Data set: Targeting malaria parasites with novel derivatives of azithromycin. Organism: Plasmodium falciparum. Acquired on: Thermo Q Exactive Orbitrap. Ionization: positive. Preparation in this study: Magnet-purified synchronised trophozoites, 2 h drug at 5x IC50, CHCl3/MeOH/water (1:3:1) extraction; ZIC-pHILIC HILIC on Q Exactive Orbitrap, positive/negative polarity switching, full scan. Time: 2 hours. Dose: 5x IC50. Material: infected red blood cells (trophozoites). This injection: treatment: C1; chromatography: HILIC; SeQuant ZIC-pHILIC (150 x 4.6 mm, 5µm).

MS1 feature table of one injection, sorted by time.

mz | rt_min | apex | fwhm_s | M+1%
414.235 | 5.07 | 1.9e5 | 20 | -
156.138 | 5.07 | 9.2e4 | 9 | -
87.400 | 5.08 | 1.0e5 | 4 | -
423.769 | 5.08 | 9.8e4 | 8 | -
179.107 | 5.08 | 7.4e4 | 20 | -
154.086 | 5.08 | 2.5e4 | 10 | -
742.535 | 5.10 | 1.1e5 | 6 | -
658.541 | 5.10 | 3.6e4 | 12 | -
383.330 | 5.12 | 9.2e4 | 28 | -
93.957 | 5.12 | 7.2e4 | 12 | -
837.616 | 5.12 | 6.4e4 | 10 | -
773.587 | 5.13 | 6.9e4 | 9 | -
787.665 | 5.15 | 3.9e4 | 21 | -
616.406 | 5.16 | 1.3e5 | 20 | -
315.300 | 5.16 | 1.1e5 | 18 | -
423.392 | 5.16 | 1.0e5 | 8 | -
423.203 | 5.16 | 1.0e5 | 10 | -
383.217 | 5.16 | 9.4e4 | 29 | -
796.582 | 5.16 | 6.5e4 | 10 | -
177.127 | 5.16 | 6.0e4 | 134 | -
359.763 | 5.16 | 2.9e4 | 7 | -
118.086 | 5.18 | 1.2e5 | 67 | -
373.757 | 5.18 | 7.9e4 | 9 | -
689.510 | 5.18 | 5.9e4 | 7 | -
195.102 | 5.19 | 1.1e5 | 140 | -
731.605 | 5.19 | 8.5e4 | 11 | -
158.154 | 5.19 | 7.9e4 | 7 | -
269.161 | 5.19 | 7.1e4 | 15 | -
86.951 | 5.19 | 5.0e4 | 9 | -
148.039 | 5.19 | 5.0e4 | 24 | -
256.176 | 5.19 | 4.5e4 | 23 | -
114.055 | 5.19 | 2.6e4 | 22 | -
351.319 | 5.19 | 2.5e4 | 9 | -
423.409 | 5.21 | 1.1e5 | 7 | -
194.085 | 5.21 | 9.3e4 | 50 | -
87.400 | 5.21 | 9.2e4 | 9 | -
376.367 | 5.21 | 4.1e4 | 7 | -
423.705 | 5.21 | 3.7e4 | 6 | -
410.337 | 5.21 | 2.8e4 | 9 | -
87.511 | 5.21 | 2.7e4 | 7 | -
269.099 | 5.23 | 1.3e5 | 57 | -
212.020 | 5.23 | 1.0e5 | 5 | -
194.117 | 5.23 | 9.6e4 | 6 | -
423.237 | 5.23 | 9.1e4 | 18 | -
423.543 | 5.23 | 6.0e4 | 7 | -
423.538 | 5.24 | 6.1e4 | 9 | -
229.155 | 5.24 | 4.5e4 | 17 | -
87.624 | 5.26 | 8.9e4 | 13 | -
274.936 | 5.26 | 6.1e4 | 5 | -
245.186 | 5.26 | 3.2e4 | 15 | -
285.094 | 5.27 | 5.4e4 | 10 | -
235.154 | 5.27 | 5.0e4 | 14 | -
831.604 | 5.29 | 6.2e4 | 14 | -
429.373 | 5.29 | 3.0e4 | 9 | -
471.352 | 5.31 | 1.3e5 | 26 | -
385.346 | 5.31 | 8.4e4 | 30 | -
146.980 | 5.31 | 7.7e4 | 10 | -
402.343 | 5.31 | 2.9e4 | 8 | -
357.282 | 5.32 | 5.0e4 | 11 | -
236.149 | 5.32 | 4.9e4 | 17 | -
93.958 | 5.32 | 4.8e4 | 12 | -
823.562 | 5.32 | 3.3e4 | 13 | -
87.511 | 5.32 | 2.7e4 | 8 | -
423.549 | 5.34 | 5.3e4 | 7 | -
211.083 | 5.34 | 5.3e4 | 10 | -
475.325 | 5.34 | 4.8e4 | 10 | -
392.288 | 5.34 | 4.4e4 | 8 | -
317.171 | 5.35 | 1.1e5 | 9 | -
644.530 | 5.35 | 5.2e4 | 4 | -
236.180 | 5.35 | 4.9e4 | 8 | -
423.362 | 5.37 | 9.1e4 | 7 | -
231.170 | 5.37 | 7.9e4 | 15 | -
239.149 | 5.37 | 6.2e4 | 13 | -
104.071 | 5.37 | 4.7e4 | 45 | -
423.086 | 5.37 | 4.4e4 | 6 | -
171.101 | 5.37 | 4.1e4 | 32 | -
188.032 | 5.37 | 3.7e4 | 38 | -
486.837 | 5.39 | 4.9e4 | 9 | -
613.559 | 5.39 | 3.8e4 | 24 | -
87.735 | 5.39 | 3.1e4 | 7 | -
767.541 | 5.39 | 2.5e4 | 7 | -
614.810 | 5.40 | 4.4e4 | 17 | -
212.149 | 5.42 | 7.5e4 | 29 | -
370.355 | 5.42 | 6.3e4 | 17 | -
455.349 | 5.42 | 4.3e4 | 12 | -
415.318 | 5.42 | 4.2e4 | 8 | -
640.582 | 5.42 | 4.1e4 | 27 | -
423.910 | 5.42 | 3.6e4 | 10 | -
786.525 | 5.42 | 2.6e4 | 8 | -
196.126 | 5.43 | 5.1e4 | 21 | -
738.505 | 5.43 | 4.5e4 | 9 | -
212.122 | 5.43 | 4.3e4 | 11 | -
146.081 | 5.43 | 3.6e4 | 8 | -
171.149 | 5.47 | 5.5e4 | 10 | -
811.802 | 5.47 | 5.3e4 | 11 | -
358.893 | 5.47 | 5.1e4 | 13 | -
617.511 | 5.47 | 4.9e4 | 13 | -
662.569 | 5.47 | 4.2e4 | 14 | -
508.847 | 5.48 | 6.8e4 | 6 | -
152.128 | 5.48 | 5.8e4 | 32 | -
